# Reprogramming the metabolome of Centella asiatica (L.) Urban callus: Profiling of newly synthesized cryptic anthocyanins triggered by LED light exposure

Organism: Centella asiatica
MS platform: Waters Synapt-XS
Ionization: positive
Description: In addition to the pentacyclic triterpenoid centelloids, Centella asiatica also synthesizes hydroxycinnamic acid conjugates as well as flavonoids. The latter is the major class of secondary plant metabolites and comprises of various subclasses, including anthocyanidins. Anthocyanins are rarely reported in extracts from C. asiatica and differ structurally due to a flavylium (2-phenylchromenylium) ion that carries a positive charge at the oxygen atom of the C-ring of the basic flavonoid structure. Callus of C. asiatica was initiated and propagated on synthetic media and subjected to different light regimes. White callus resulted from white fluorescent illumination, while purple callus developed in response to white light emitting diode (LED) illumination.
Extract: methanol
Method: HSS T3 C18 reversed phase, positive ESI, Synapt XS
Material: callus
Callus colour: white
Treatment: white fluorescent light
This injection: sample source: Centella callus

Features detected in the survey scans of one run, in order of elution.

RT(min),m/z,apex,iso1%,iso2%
2.20,188.072,5.9e2,-,-
2.21,170.060,3.8e2,-,-
2.22,210.074,2.8e2,-,-
2.22,221.114,2.0e2,-,-
2.22,280.120,3.5e2,-,-
2.22,365.134,2.4e2,-,-
2.23,158.017,3.2e2,-,-
2.23,224.149,2.6e2,-,-
2.23,158.978,2.1e2,-,-
2.24,221.110,2.2e2,-,-
2.26,233.132,2.2e2,-,-
2.26,158.108,2.1e2,-,-
2.27,307.111,2.0e2,-,-
2.27,280.120,2.6e2,-,-
2.30,360.177,2.3e2,-,-
2.32,162.072,2.4e2,-,-
2.33,158.976,3.1e2,-,-
2.33,224.149,2.4e2,-,-
2.33,216.118,2.3e2,-,-
2.34,365.141,2.4e2,-,-
2.35,214.090,6.7e2,-,-
2.36,232.102,3.1e2,-,-
2.38,171.167,1.9e2,-,-
2.40,171.164,2.6e2,-,-
2.40,316.142,2.0e2,-,-
2.44,474.265,3.5e2,-,-
2.44,259.115,5.0e2,-,-
2.44,390.224,2.8e2,35,-
2.46,322.131,2.1e2,-,-
2.46,207.062,2.1e2,-,-
2.47,226.173,2.6e2,-,-
2.47,390.214,2.4e2,-,-
2.47,188.073,3.7e2,-,-
2.48,319.173,2.6e2,-,-
2.48,226.177,2.3e2,-,-
2.48,241.176,2.0e2,-,-
2.50,207.062,3.2e2,-,-
2.50,231.114,2.0e2,-,-
2.51,280.121,2.8e2,-,-
2.51,280.085,2.3e2,-,-
2.53,231.116,2.7e2,-,-
2.53,362.222,2.2e2,-,-
2.55,224.149,2.1e2,-,-
2.56,207.062,2.6e2,-,-
2.56,280.123,2.6e2,-,-
2.56,237.109,6.0e2,-,-
2.58,229.175,6.3e2,-,-
2.58,307.107,3.5e2,-,-
2.58,201.105,2.6e2,-,-
2.58,171.165,2.4e2,-,-
2.59,220.102,2.5e2,-,-
2.60,279.187,1.9e2,-,-
2.60,171.162,1.9e2,-,-
2.61,370.241,2.3e2,-,-
2.62,307.109,5.7e2,37,-
2.63,352.226,2.0e2,-,-
2.64,333.170,2.2e2,-,-
2.64,428.256,2.8e2,-,-
2.65,280.120,2.2e2,-,-
2.65,474.261,4.6e2,-,-
2.65,307.112,4.5e2,-,-
2.65,365.137,1.9e2,-,-
2.67,214.088,2.9e2,-,-
2.68,363.209,2.2e2,-,-
2.69,280.118,2.4e2,-,-
2.71,439.219,3.3e2,-,-
2.71,132.112,3.3e2,-,-
2.72,475.267,2.1e2,-,-
2.73,341.228,4.2e2,-,-
2.74,365.140,2.6e2,-,-
2.77,171.165,2.6e2,-,-
2.78,266.038,2.7e2,-,-
2.79,318.131,2.1e2,-,-
2.79,369.059,2.0e2,-,-
2.80,180.104,3.1e2,-,-
2.81,224.147,2.2e2,-,-
2.81,232.109,2.2e2,-,-
2.82,308.047,2.1e2,-,-
2.83,232.105,2.7e2,-,-
2.83,309.049,2.3e2,-,-
2.83,461.153,2.9e2,-,-
2.83,341.132,2.2e2,-,-
2.83,158.974,1.9e2,-,-
2.84,332.646,2.0e2,-,-
2.84,259.115,5.6e2,-,-
2.85,280.124,2.0e2,-,-
2.86,183.093,3.0e2,-,-
2.86,436.207,2.2e2,-,-
2.87,228.094,6.8e2,-,-
2.87,369.064,3.2e2,-,-
2.87,241.177,3.0e2,-,-
2.87,214.089,2.2e2,-,-
2.87,237.156,2.0e2,-,-
2.88,461.155,3.2e2,-,-
2.88,332.154,4.7e2,-,-
2.89,201.104,6.1e2,-,-
2.89,441.193,5.6e2,27,-
2.89,436.214,3.0e2,-,-
2.89,415.107,2.4e2,-,-
2.89,328.149,2.3e2,-,-
2.89,395.154,2.2e2,-,-
2.89,470.150,6.7e2,31,-
2.89,209.121,4.8e2,-,-
2.90,439.217,6.4e2,-,-
2.90,163.073,2.6e2,-,-
2.90,340.140,2.4e2,-,-
2.90,180.103,2.6e2,-,-
2.91,324.159,2.1e2,-,-
2.92,220.100,3.1e2,-,-
2.93,258.146,3.5e2,-,-
2.93,246.167,3.4e2,-,-
2.94,254.109,2.0e2,-,-
2.94,205.085,3.0e2,-,-
2.95,224.149,2.0e2,-,-
2.96,171.163,2.5e2,-,-
2.98,280.119,2.9e2,-,-
2.98,224.146,2.4e2,-,-
2.98,183.002,2.0e2,-,-
2.98,224.148,2.8e2,-,-
2.98,237.104,2.3e2,-,-
2.99,158.017,2.9e2,-,-
3.01,226.150,2.4e2,-,-
3.05,280.122,3.1e2,-,-
3.05,207.063,2.6e2,-,-
3.07,226.150,2.6e2,-,-
3.08,352.112,3.1e2,-,-
3.08,438.159,2.6e2,-,-
3.08,365.101,2.1e2,-,-
3.09,231.102,2.0e2,-,-
3.12,235.141,2.4e2,-,-
3.12,226.172,4.1e2,-,-
3.12,214.090,2.3e2,-,-
3.13,171.165,2.1e2,-,-
3.13,354.317,2.0e2,-,-
3.14,280.122,2.0e2,-,-
3.14,280.119,2.2e2,-,-
3.17,189.140,2.3e2,-,-
3.17,301.158,1.9e2,-,-
3.22,438.156,3.1e2,31,-
3.23,176.053,2.4e2,-,-
3.23,203.100,3.6e2,-,-
3.24,233.133,2.6e2,-,-
3.24,438.148,1.9e2,-,-
3.25,201.106,3.3e2,-,-
3.25,257.135,2.5e2,-,-
3.25,171.165,2.5e2,-,-
3.25,187.141,1.9e2,-,-
3.26,280.120,3.1e2,-,-
3.27,438.164,2.1e2,-,-
3.27,158.019,2.5e2,-,-
3.29,185.002,1.9e2,-,-
3.30,227.183,2.4e2,-,-
3.32,310.123,3.0e2,-,-
3.33,224.146,2.7e2,-,-
3.34,261.042,4.4e2,-,-
3.34,209.148,3.7e2,-,-
3.35,280.123,1.9e2,-,-
3.38,231.155,4.5e2,-,-
3.38,187.144,2.0e2,-,-
3.39,224.148,2.9e2,-,-
3.40,158.016,3.1e2,-,-
3.41,237.157,2.0e2,-,-
3.42,158.975,3.5e2,-,-
3.43,328.149,3.3e2,-,-
3.43,438.155,2.8e2,-,-
3.44,176.143,2.1e2,-,-
3.44,366.166,2.0e2,-,-
3.45,190.123,4.2e2,-,-
3.45,269.128,2.1e2,-,-
3.48,166.065,3.9e2,-,-
3.48,294.186,3.3e2,-,-
3.48,224.161,2.6e2,-,-
3.48,438.159,2.2e2,-,-
3.49,152.070,3.0e2,-,-
3.49,224.152,2.6e2,-,-
3.50,187.121,3.0e2,-,-
3.51,196.111,3.6e2,-,-
3.51,310.118,3.2e2,-,-
3.51,203.158,2.4e2,-,-
3.51,255.120,6.4e2,-,-
3.51,210.148,3.2e2,-,-
3.51,276.168,2.7e2,-,-
3.51,199.125,6.6e2,-,-
3.51,230.132,5.3e2,-,-
3.51,162.072,4.6e2,-,-
3.51,261.165,3.4e2,-,-
3.51,310.122,2.8e2,-,-
3.51,610.339,2.8e2,-,-
3.51,231.071,2.6e2,-,-
3.51,393.223,2.6e2,-,-
3.51,402.195,2.4e2,-,-
3.52,189.140,6.2e2,-,-
3.52,270.179,6.1e2,-,-
3.52,289.074,4.3e2,-,-
3.52,484.212,4.3e2,-,-
3.52,367.155,3.4e2,-,-
3.52,385.166,3.4e2,-,-
3.52,355.234,2.4e2,-,-
3.52,187.125,2.0e2,-,-
3.52,298.139,5.8e2,-,-
3.52,374.142,3.6e2,36,-
3.52,303.097,2.0e2,-,-
3.52,407.154,2.1e2,-,-
3.53,166.100,2.3e2,-,-
3.54,166.103,2.4e2,-,-
3.56,280.117,2.1e2,-,-
3.56,195.129,3.6e2,-,-
3.56,194.142,3.2e2,-,-
3.58,226.173,4.2e2,-,-
3.59,371.276,3.6e2,-,-
3.61,183.002,3.6e2,-,-
3.61,166.101,2.6e2,-,-
3.66,280.121,2.8e2,-,-
3.66,187.144,1.9e2,-,-
3.67,224.149,2.5e2,-,-
3.70,224.095,2.3e2,-,-
3.72,252.093,4.3e2,-,-
3.72,224.148,2.2e2,-,-
3.73,171.164,3.0e2,-,-
3.74,185.003,1.9e2,-,-
3.74,155.097,3.0e2,-,-
3.76,201.024,2.0e2,-,-
3.78,280.121,2.7e2,-,-
3.79,226.174,2.3e2,-,-
3.82,224.093,2.1e2,-,-
3.83,183.002,3.8e2,-,-
3.83,203.156,2.0e2,-,-
3.84,279.180,2.1e2,-,-
3.87,166.101,3.4e2,-,-
3.87,252.092,3.8e2,-,-
3.89,224.097,2.1e2,-,-
3.90,184.998,1.9e2,-,-
3.91,224.147,2.8e2,-,-
3.94,268.127,2.0e2,-,-
3.94,280.122,3.5e2,-,-
3.94,224.150,2.4e2,-,-
3.95,182.045,2.1e2,-,-
4.01,268.130,2.8e2,-,-
4.06,187.143,1.9e2,-,-
4.07,171.167,2.1e2,-,-
4.08,182.044,2.1e2,-,-
4.11,280.123,2.6e2,-,-
4.13,279.183,2.0e2,-,-
4.14,185.003,2.3e2,-,-
4.16,226.175,6.9e2,-,-
4.16,158.975,4.5e2,-,-
4.16,185.000,2.7e2,-,-
4.16,200.005,2.1e2,-,-
4.17,171.164,2.6e2,-,-
4.20,158.015,3.3e2,-,-
4.26,258.167,5.2e2,-,-
4.28,185.002,2.5e2,-,-
4.28,280.119,2.6e2,-,-
4.30,200.006,3.1e2,-,-
4.33,280.119,2.4e2,-,-
4.34,166.101,6.4e2,-,-
4.38,362.179,2.0e2,-,-
4.39,388.215,4.0e2,-,-
4.39,155.095,3.8e2,-,-
4.39,171.163,2.8e2,-,-
4.40,158.016,4.2e2,-,-
4.40,224.148,3.3e2,-,-
4.40,226.178,2.2e2,-,-
4.40,255.187,2.5e2,-,-
4.43,158.975,4.8e2,-,-
4.43,374.138,2.3e2,-,-
4.44,228.190,6.0e2,-,-
4.44,280.123,2.1e2,-,-
4.45,200.646,2.2e2,-,-
4.46,194.136,4.9e2,-,-
4.46,358.139,2.7e2,-,-
4.48,286.103,2.0e2,-,-
4.49,280.121,3.2e2,-,-
4.49,358.142,2.8e2,-,-
4.51,183.002,3.1e2,-,-
4.52,185.001,1.9e2,-,-
4.53,194.133,4.9e2,-,-
4.54,258.169,2.3e2,-,-
4.54,194.137,4.6e2,-,-
4.54,189.140,2.2e2,-,-
4.57,200.004,2.4e2,-,-
4.57,271.178,2.3e2,-,-
4.57,226.138,2.2e2,-,-
4.57,213.103,2.6e2,-,-
4.58,527.269,2.0e2,-,-
4.59,213.107,2.7e2,-,-
4.59,277.109,2.0e2,-,-
4.59,252.167,2.6e2,-,-
4.61,418.243,3.4e2,-,-
4.61,314.210,2.6e2,-,-
4.62,291.104,3.4e2,-,-
4.62,291.109,4.0e2,-,-
4.63,291.115,2.9e2,-,-
4.63,194.135,5.1e2,-,-
4.65,254.183,2.3e2,-,-
4.65,183.003,2.3e2,-,-
4.65,200.006,2.8e2,-,-
4.65,317.111,3.3e2,-,-
4.66,228.189,2.8e2,-,-
4.66,247.149,2.3e2,-,-
4.67,167.109,2.4e2,-,-
4.67,312.156,5.7e2,-,-
4.67,200.009,2.1e2,-,-
4.68,167.105,3.0e2,-,-
4.68,375.147,6.4e2,-,-
4.69,375.143,5.8e2,-,-
4.70,247.147,2.2e2,-,-
4.70,183.000,2.4e2,-,-
4.71,286.099,1.9e2,-,-
4.71,372.188,1.9e2,-,-
4.72,259.153,4.5e2,-,-
4.73,291.110,2.4e2,-,-
4.73,377.139,3.0e2,-,-
4.74,317.114,3.1e2,-,-
4.74,280.120,2.2e2,-,-
4.74,372.183,2.2e2,-,-
4.75,383.180,3.4e2,-,-
4.75,213.106,2.0e2,-,-
4.75,224.148,2.7e2,-,-
4.75,447.180,2.5e2,-,-
4.75,252.172,1.9e2,-,-
4.76,291.107,2.1e2,-,-
4.77,364.194,2.0e2,-,-
4.77,194.134,3.2e2,-,-
4.78,228.070,2.4e2,-,-
4.80,247.151,2.2e2,-,-
4.80,504.208,2.1e2,36,-
4.80,280.124,3.0e2,-,-
4.80,200.005,3.5e2,-,-
4.81,520.238,2.3e2,-,-
4.81,520.246,3.8e2,-,-
4.81,207.130,2.8e2,-,-
4.81,504.214,2.0e2,-,-
4.82,400.182,3.8e2,-,-
4.83,280.120,2.7e2,-,-
4.84,207.132,4.3e2,-,-
4.86,504.208,2.0e2,-,-
4.86,508.246,2.4e2,-,-
4.86,194.141,3.6e2,-,-
4.87,461.225,2.2e2,-,-
4.92,520.245,3.3e2,-,-
4.92,520.264,1.9e2,-,-
4.96,194.142,3.2e2,-,-
4.96,520.239,2.9e2,-,-
4.96,520.257,2.8e2,-,-
4.97,372.272,3.6e2,-,-
4.98,256.189,3.8e2,-,-
4.99,504.199,2.0e2,-,-
5.00,447.184,2.0e2,-,-
5.01,194.136,2.9e2,-,-
5.01,224.148,2.8e2,-,-
5.01,284.150,2.1e2,-,-
5.01,200.011,2.2e2,-,-
5.01,418.243,2.1e2,-,-
5.04,504.207,3.1e2,-,-
5.04,183.001,3.1e2,-,-
5.06,158.017,3.8e2,-,-
5.06,224.146,3.2e2,-,-
5.07,185.109,5.8e2,-,-
5.07,348.183,3.4e2,-,-
5.07,369.164,2.2e2,-,-
5.09,263.159,2.8e2,-,-
5.12,348.174,2.0e2,-,-
5.12,263.167,2.4e2,-,-
5.12,354.197,2.2e2,-,-
5.16,158.975,4.0e2,-,-
5.16,183.005,2.0e2,-,-
5.17,202.126,2.7e2,-,-
5.17,286.116,2.1e2,-,-
5.20,224.147,3.2e2,-,-
5.23,224.111,2.7e2,-,-
5.24,347.127,3.3e2,-,-
5.25,348.201,2.0e2,-,-
5.25,174.142,2.0e2,-,-
5.25,221.111,2.2e2,-,-
5.26,371.129,2.1e2,-,-
5.26,295.201,2.5e2,-,-
5.26,158.975,3.9e2,-,-
5.30,298.142,6.2e2,-,-
5.33,171.164,3.0e2,-,-
5.33,183.002,2.1e2,-,-
5.34,279.188,1.9e2,-,-
5.35,200.006,4.3e2,-,-
5.37,301.200,3.2e2,-,-
5.38,363.096,2.3e2,-,-
5.38,301.196,1.9e2,-,-
5.38,343.173,3.8e2,-,-
5.38,180.104,2.6e2,-,-
5.39,194.133,2.6e2,-,-
5.40,311.152,5.3e2,-,-
5.40,254.185,2.0e2,-,-
5.40,289.116,2.8e2,-,-
5.42,371.131,2.1e2,-,-
5.44,200.006,3.9e2,-,-
5.44,190.122,1.9e2,-,-
5.44,323.156,4.3e2,-,-
5.44,280.120,2.4e2,-,-
5.46,194.135,2.8e2,-,-
5.46,166.102,2.6e2,-,-
5.46,289.123,1.9e2,-,-
